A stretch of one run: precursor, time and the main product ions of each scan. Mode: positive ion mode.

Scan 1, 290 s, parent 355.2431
140.143  69
165.084  56
174.102  61
210.961  52
211.065  62
215.991  52
219.104  68
240.923  63
258.223  58
268.908  63
271.099  51
280.873  49
283.029  63
283.062  75
283.166  69
288.914  100
294.279  49
295.229  87
299.876  49
300.200  51
301.228  66
315.717  70
323.189  83
324.951  85
349.060  82
353.186  54
353.301  92

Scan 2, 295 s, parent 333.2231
95.082  43
101.022  63
111.074  48
123.115  64
133.024  45
133.099  61
135.081  66
137.068  54
152.086  43
163.110  51
172.118  51
179.106  57
179.143  54
180.076  59
183.096  66
189.130  53
195.065  48
202.932  63
223.095  95
232.927  43
236.968  46
243.140  51
247.958  51
249.096  53
256.184  72
286.188  52
307.914  52
331.198  100

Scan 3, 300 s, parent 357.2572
135.081  31
159.063  25
177.086  24
181.090  27
209.929  23
210.139  32
220.932  42
239.876  21
241.939  31
256.255  24
263.252  31
273.155  27
277.968  31
279.124  30
281.195  25
283.157  25
283.214  30
288.138  34
288.924  20
293.909  30
312.182  23
318.209  23
325.211  21
338.353  21
354.309  28
355.186  91
355.223  100
355.718  23

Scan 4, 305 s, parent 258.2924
97.991  80
106.067  58
113.960  56
131.970  68
134.956  62
155.085  63
161.102  70
169.096  55
171.089  61
171.965  59
175.039  73
179.970  56
196.963  76
204.135  58
206.015  63
210.110  59
211.879  100
219.099  59
221.092  62
231.049  89
232.931  79
234.050  62
237.113  61
241.289  66
242.084  55
255.930  72
256.267  62
256.298  69

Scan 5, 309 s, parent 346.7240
109.066  45
124.122  37
128.061  33
152.944  35
170.926  33
174.101  40
175.103  36
210.134  48
224.097  37
240.061  40
240.126  35
251.948  32
263.143  33
285.120  40
285.187  62
285.217  100
289.148  42
294.162  38
303.227  33
312.172  33
327.230  71
331.225  38
331.899  34
333.111  43
344.043  37
344.224  39
345.081  33
345.201  34

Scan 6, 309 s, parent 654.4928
45.040  6
109.097  5
142.092  6
212.062  5
222.186  6
223.187  6
243.132  5
250.179  100
251.182  26
252.181  5
271.075  5
318.243  13
319.115  5
319.232  5
356.215  5
363.263  82
364.265  30
365.271  7
401.223  6
471.210  5
476.347  65
476.412  5
477.350  17
496.330  5
499.327  6
522.466  5
595.774  6
606.155  5

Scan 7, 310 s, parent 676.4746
109.106  39
137.101  38
181.174  37
250.185  40
265.764  43
303.209  56
315.129  43
315.157  35
317.213  39
318.231  33
330.924  38
341.204  36
357.253  88
359.248  34
395.749  45
396.234  37
400.258  32
405.258  37
427.268  100
440.106  37
456.328  41
477.142  38
567.501  36
585.380  33
618.352  46
629.169  39
633.203  33
674.359  48

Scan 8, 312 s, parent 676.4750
192.135  38
221.137  46
246.157  32
264.212  31
272.153  39
283.139  36
303.213  30
314.186  31
315.201  51
318.230  36
341.199  44
343.216  47
344.209  52
345.954  30
346.708  35
357.238  52
358.238  30
416.296  49
418.304  32
427.264  100
428.277  31
473.160  33
511.345  42
595.191  38
611.280  35
673.367  38
673.439  61
673.951  55

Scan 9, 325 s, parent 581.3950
155.846  63
163.938  97
176.065  68
193.114  100
221.137  63
235.052  61
266.104  72
284.169  91
312.974  63
332.954  68
347.161  65
347.209  75
350.908  72
352.954  77
379.925  82
383.186  61
384.281  79
395.301  82
398.675  74
422.788  72
430.032  63
446.843  68
463.299  63
504.832  74
523.379  63
536.807  63
546.811  72
579.422  74

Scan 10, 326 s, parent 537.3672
140.003  53
194.940  66
214.969  69
217.160  85
219.147  63
229.126  63
241.171  62
250.833  68
254.915  71
257.083  66
264.959  54
321.112  59
322.361  53
338.214  66
353.013  63
389.180  62
394.115  54
407.969  76
434.865  65
447.739  75
462.173  66
487.247  65
489.767  100
490.045  62
500.981  65
523.301  66
534.444  71
535.397  65

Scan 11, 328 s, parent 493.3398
119.091  78
127.034  68
129.980  73
149.088  67
173.089  73
175.068  67
200.959  73
201.072  62
227.169  60
287.162  86
299.171  73
354.893  68
356.939  73
357.176  60
369.927  73
388.874  84
415.272  68
417.203  83
422.227  78
422.878  62
432.854  100
434.894  65
437.296  62
438.866  65
463.196  67
473.345  95
490.344  76
491.241  62

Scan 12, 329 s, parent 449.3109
107.963  75
222.185  100
228.999  83
239.146  62
289.121  58
306.008  62
318.188  58
332.076  72
369.185  70
377.196  62
378.217  70
379.919  100
384.679  75
411.752  80
416.194  58
428.181  63
447.252  40

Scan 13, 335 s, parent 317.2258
87.932  17
109.064  18
140.965  18
141.066  18
145.101  19
146.073  17
149.048  22
203.108  19
203.903  18
207.092  19
207.138  18
217.154  18
221.136  17
221.912  21
223.171  26
239.154  16
251.173  16
253.215  16
263.000  16
267.208  18
268.974  19
300.228  16
315.103  46
315.140  16
315.226  100

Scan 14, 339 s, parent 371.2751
91.055  68
144.077  72
156.140  93
173.015  71
189.067  59
197.138  75
200.880  63
201.032  59
201.117  56
213.144  59
229.029  62
293.199  100
296.308  59
298.140  62
309.176  63
312.365  60
328.074  54
330.999  60
331.213  59
332.126  65
336.175  72
338.338  56
339.690  68
353.251  82
355.234  56
369.156  59
369.207  66
369.349  62

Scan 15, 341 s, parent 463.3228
122.093  33
177.104  29
197.127  25
223.216  24
293.192  27
296.263  38
302.152  31
327.947  28
340.204  30
346.938  25
358.282  24
361.267  24
362.271  28
364.269  29
371.248  24
384.129  25
385.222  37
386.240  40
389.259  100
390.263  41
391.273  24
417.316  27
418.296  32
424.180  30
427.266  32
433.919  25
445.281  65
446.298  52

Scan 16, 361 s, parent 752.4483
121.097  11
217.084  11
247.204  12
253.148  18
255.813  19
277.100  10
291.190  11
297.193  11
298.941  11
315.136  11
327.172  10
349.160  100
350.159  15
394.234  10
415.217  11
420.171  11
429.232  11
490.773  10
506.659  17
510.873  10
540.256  33
559.824  12
565.813  11
594.827  11
661.799  10
676.764  12
693.257  11
700.106  11

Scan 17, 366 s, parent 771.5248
107.963  47
197.139  53
215.089  46
226.954  100
274.150  49
319.161  53
319.211  48
356.913  48
357.161  46
359.217  49
362.933  50
369.208  66
385.227  46
454.790  53
480.774  47
490.879  46
504.936  46
519.849  61
565.195  49
604.382  50
617.326  46
632.968  48
636.362  61
681.218  52
690.771  60
699.774  49
718.303  62
719.439  61

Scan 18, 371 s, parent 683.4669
158.962  47
174.997  72
236.152  52
248.200  49
265.148  49
268.956  51
270.960  54
288.118  59
290.050  43
292.229  44
297.131  43
299.103  54
309.173  55
325.061  47
339.207  48
375.193  43
414.872  60
419.220  43
491.231  51
569.845  52
571.318  48
578.843  45
588.351  47
597.329  100
602.295  47
640.791  63
645.292  47
673.966  45

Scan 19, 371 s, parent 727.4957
147.081  62
158.965  85
167.993  72
195.104  75
197.116  98
226.958  87
270.967  74
333.208  64
336.894  100
339.192  57
356.192  56
365.193  62
388.816  82
522.315  64
582.838  67
589.148  71
615.394  57
668.278  72
685.420  59
725.393  49

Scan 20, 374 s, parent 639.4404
226.956  79
231.143  83
269.194  85
298.955  76
316.802  74
331.261  100
347.156  69
363.192  91
363.924  71
364.281  76
375.197  79
400.911  66
401.210  72
442.245  72
445.847  74
473.259  71
476.855  71
492.277  72
495.310  79
529.365  67
563.324  76
574.280  72
579.284  83
618.417  74
621.332  90
624.361  72
636.444  69
637.384  83

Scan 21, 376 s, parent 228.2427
100.108  41
112.955  42
143.998  47
145.938  47
146.962  40
149.131  100
153.089  39
183.093  40
186.952  88
191.912  47
193.166  44
199.121  39
204.961  40
209.179  45
216.942  36

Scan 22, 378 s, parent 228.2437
116.108  100
117.936  58
128.868  75
144.143  74
145.929  59
163.938  45
165.170  53
176.125  72
186.958  97
191.105  50
193.166  58
208.098  59
209.159  57

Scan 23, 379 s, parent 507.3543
131.069  75
153.128  73
172.071  57
229.125  63
230.108  51
242.920  61
243.125  52
309.932  51
341.231  63
378.944  72
381.193  48
391.771  48
420.042  77
421.222  100
422.211  45
435.740  59
437.249  53
441.277  73
443.538  48
453.868  65
466.340  48
490.308  59
505.314  47

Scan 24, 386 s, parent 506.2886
109.064  32
123.045  23
136.083  38
151.114  19
155.068  21
173.076  16
187.149  16
199.091  16
288.929  20
295.152  17
300.105  16
301.192  20
304.968  16
311.209  27
314.789  19
340.799  16
357.112  20
369.181  16
371.163  17
382.256  19
432.689  18
442.743  23
460.199  20
467.816  19
468.492  19
478.172  18
496.059  20
504.248  100

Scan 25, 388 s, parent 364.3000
149.127  8
158.966  6
162.008  5
164.114  5
164.145  5
194.110  6
211.119  6
218.865  5
220.121  6
222.143  8
224.136  6
226.951  10
231.095  7
232.158  6
234.146  100
235.153  15
266.176  6
276.201  6
298.273  6
302.932  6
320.300  6
325.217  12
338.885  7
346.270  17
347.277  6
350.287  6
351.297  6
362.268  5

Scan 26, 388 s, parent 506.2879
136.090  92
143.076  83
171.061  98
192.068  77
229.112  72
248.216  66
281.106  77
287.146  81
331.185  68
348.286  72
401.227  83
416.902  70
419.233  100
432.321  62
437.247  85
440.319  85
449.034  72
454.235  68
468.243  98
496.308  72
501.317  74

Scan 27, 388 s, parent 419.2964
155.083  68
199.105  100
247.953  61
267.851  75
271.150  61
285.107  51
288.923  63
300.923  65
305.922  74
337.132  67
339.222  75
350.891  70
354.287  67
363.181  68
381.199  82
385.794  72
392.206  82
405.134  72
417.147  60
417.227  61

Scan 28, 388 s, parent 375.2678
96.029  100
165.128  65
190.065  60
220.945  70
270.194  60
291.024  60
315.236  50
335.213  72
337.655  82
355.231  65
369.155  75
373.278  90

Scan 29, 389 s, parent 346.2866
122.056  64
140.102  51
252.944  52
254.945  55
266.891  59
267.206  100
282.904  70
286.308  42
287.312  42
307.207  42
327.203  57
331.254  62
344.269  46

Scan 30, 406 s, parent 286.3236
105.080  72
113.135  57
123.111  50
128.052  57
143.901  57
184.118  58
187.150  57
188.120  80
195.113  55
201.140  58
212.149  57
214.162  66
215.051  63
220.933  47
225.159  49
229.114  64
246.160  57
254.129  46
260.953  46
265.181  72
266.072  58
267.208  51
269.237  49
269.305  46
270.181  50
284.156  55
284.329  100

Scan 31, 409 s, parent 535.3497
149.098  70
210.123  86
212.126  67
265.087  100
266.212  58
339.142  51
339.219  52
355.194  64
355.273  52
371.219  55
376.849  52
391.011  39
433.262  55
449.954  65
510.272  86
512.013  52
516.218  77
517.187  54
531.350  55
532.375  57
533.344  54
533.802  81

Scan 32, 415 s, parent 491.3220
152.045  53
173.078  47
184.064  51
218.061  56
229.060  63
230.075  76
239.146  58
242.118  51
251.137  47
257.090  54
288.924  46
301.123  57
312.151  54
323.252  54
333.063  56
350.655  71
379.161  57
392.080  48
424.185  65
426.068  62
426.125  51
429.232  73
431.271  100
432.268  52
436.194  56
436.934  81
451.317  53
489.293  54

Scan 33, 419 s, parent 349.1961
97.064  84
135.005  85
135.116  71
173.092  65
187.149  81
197.038  58
197.972  66
200.171  58
205.156  65
206.009  81
221.184  66
227.113  89
232.980  65
236.222  65
237.092  95
248.884  66
265.213  61
267.154  77
279.077  76
281.145  76
289.853  66
290.134  100
320.902  61
333.278  81
338.181  81
340.685  68
347.153  66
347.218  71

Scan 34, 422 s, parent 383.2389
119.047  13
151.828  14
170.927  14
238.213  14
247.047  14
288.174  13
306.275  14
323.197  100
324.203  10
325.208  19
341.202  13
342.209  8
344.965  16
381.170  12
381.224  11

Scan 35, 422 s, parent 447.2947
104.990  96
110.032  91
126.964  74
127.032  68
133.097  68
140.047  100
157.987  85
184.072  87
213.076  68
273.029  72
275.217  87
289.222  81
352.228  96
360.847  66
367.870  70
369.138  72
375.149  74
384.870  72
401.113  70
402.237  91
405.204  70
427.324  77
445.238  87

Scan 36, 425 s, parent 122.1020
92.052  27
103.957  41
104.004  31
106.061  32
107.070  100
108.075  29
120.010  36
120.081  31

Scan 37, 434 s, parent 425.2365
158.961  17
168.980  17
220.940  16
239.155  20
243.892  17
245.149  13
249.056  21
281.134  15
282.137  15
288.920  21
289.145  19
302.983  20
309.127  13
321.176  13
340.145  15
365.151  17
365.191  100
365.295  13
366.197  36
367.215  16
373.929  16
379.820  13
381.812  14
385.230  15
393.317  13
410.320  16
422.342  15
423.175  13

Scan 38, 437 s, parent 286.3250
111.116  81
119.082  42
132.989  44
143.082  40
144.101  55
159.117  43
175.126  40
184.118  48
187.171  50
197.099  41
199.110  50
217.163  39
220.929  44
226.219  36
229.117  41
241.199  51
253.225  49
268.205  44
268.296  45
269.222  35
284.162  50
284.291  69
284.329  100

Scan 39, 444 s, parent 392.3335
122.058  12
136.078  18
142.160  12
149.090  11
150.085  22
164.106  27
179.122  20
196.120  11
206.151  24
207.155  13
209.156  11
220.167  41
221.174  100
222.177  36
222.218  11
223.120  12
234.142  11
236.161  21
249.206  16
250.177  68
262.179  12
264.193  27
276.190  17
279.180  11
290.206  22
291.202  11
374.303  51
375.307  16

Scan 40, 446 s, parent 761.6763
150.093  7
181.096  9
192.142  8
202.135  9
206.140  9
236.155  8
250.175  9
251.177  9
264.203  8
267.264  9
276.198  15
316.196  8
357.206  8
367.879  7
374.305  13
390.297  7
392.243  7
392.312  100
393.199  7
393.318  20
394.337  10
645.064  8
675.252  7
698.853  8
717.779  10
719.444  7
747.106  8
758.303  7

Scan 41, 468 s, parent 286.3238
93.071  86
112.081  56
143.081  60
146.100  61
165.128  71
183.067  68
195.112  69
220.935  76
229.160  63
237.144  86
237.877  68
238.971  60
258.897  74
268.294  77
270.195  61
270.856  100
271.203  63
284.164  76
284.295  55

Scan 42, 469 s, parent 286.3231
98.096  75
125.093  70
133.100  57
141.872  67
158.101  66
158.118  57
178.160  51
201.162  66
215.139  100
220.936  82
228.883  85
241.151  72
260.992  94
261.986  58
267.208  54
268.218  60
268.259  55
284.093  57
284.297  70
284.333  39

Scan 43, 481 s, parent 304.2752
172.098  49
180.141  55
197.130  80
203.174  66
233.156  59
259.172  62
265.005  49
266.150  68
285.231  100
287.241  54
299.086  54
300.889  58
301.165  49
302.130  70
302.170  54

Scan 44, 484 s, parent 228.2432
98.091  39
105.934  35
113.124  50
114.969  35
118.943  38
128.948  23
131.001  40
142.113  39
145.931  45
145.950  36
147.933  34
154.095  36
157.064  46
162.007  36
163.938  100
169.125  48
176.149  35
186.956  47
187.961  37
191.109  39
193.955  50
204.966  34
226.151  39

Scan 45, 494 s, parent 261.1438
107.080  67
135.121  84
155.063  67
166.075  86
176.065  100
187.056  67
212.059  93
219.100  63
220.938  70
258.278  61
259.116  77
259.149  68
259.283  67

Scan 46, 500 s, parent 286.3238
97.103  86
111.081  79
135.119  79
141.963  98
155.083  70
163.112  84
209.131  64
220.082  79
229.214  75
245.088  100
265.096  91
267.270  48
268.300  66
269.178  71
284.294  80

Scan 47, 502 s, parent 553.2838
127.032  24
129.989  31
147.003  22
171.066  26
173.076  20
182.123  26
215.048  26
265.955  20
282.883  22
288.919  21
301.247  21
310.234  23
318.135  28
355.156  22
357.733  27
370.915  22
419.171  22
421.194  23
456.404  23
466.238  21
469.811  20
489.121  24
493.306  22
516.831  20
548.245  20
550.344  22
551.355  100
551.627  22

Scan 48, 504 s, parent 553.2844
110.030  23
153.092  19
155.070  20
181.096  17
188.065  22
205.102  18
217.075  19
234.153  21
239.053  23
260.242  24
284.169  16
285.109  18
288.148  24
288.932  22
362.926  17
371.224  19
381.331  20
409.289  17
419.184  30
422.277  17
444.940  20
474.979  17
490.332  17
518.017  18
539.739  17
550.475  17
551.209  18
551.352  100

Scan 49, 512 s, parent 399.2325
129.094  100
129.984  71
150.090  74
197.965  56
221.980  84
232.195  58
233.063  65
261.131  68
264.822  58
265.963  82
266.918  74
285.881  45
295.218  60
296.296  56
307.882  76
320.847  71
329.237  77
331.396  68
355.319  60
357.197  69
382.413  60
397.125  63
397.236  94
397.371  56

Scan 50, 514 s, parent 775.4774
129.069  5
156.141  6
226.947  8
243.074  5
244.849  6
267.165  5
269.995  5
273.189  5
300.131  5
316.863  5
399.210  100
400.216  24
401.214  14
402.205  4
467.546  5
471.137  6
533.241  5
603.873  7
640.378  5
655.263  5
771.481  12
772.461  9
772.504  4
773.269  5
773.407  5
773.499  5

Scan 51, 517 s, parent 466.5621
185.789  42
226.953  50
234.992  61
240.293  40
242.290  58
262.937  45
270.312  50
329.139  49
332.949  49
338.134  42
353.912  42
371.111  57
399.176  56
399.236  44
402.806  42
405.258  49
425.374  47
426.466  52
427.268  61
447.285  44
463.273  40
463.785  61
464.277  100
464.317  50
464.783  49

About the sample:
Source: Cyanobacteria
MS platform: maXis
Preparation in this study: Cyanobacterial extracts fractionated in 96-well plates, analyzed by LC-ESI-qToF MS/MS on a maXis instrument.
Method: LC-ESI-qToF MS/MS, maXis
Data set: Cyanobacteria
Repository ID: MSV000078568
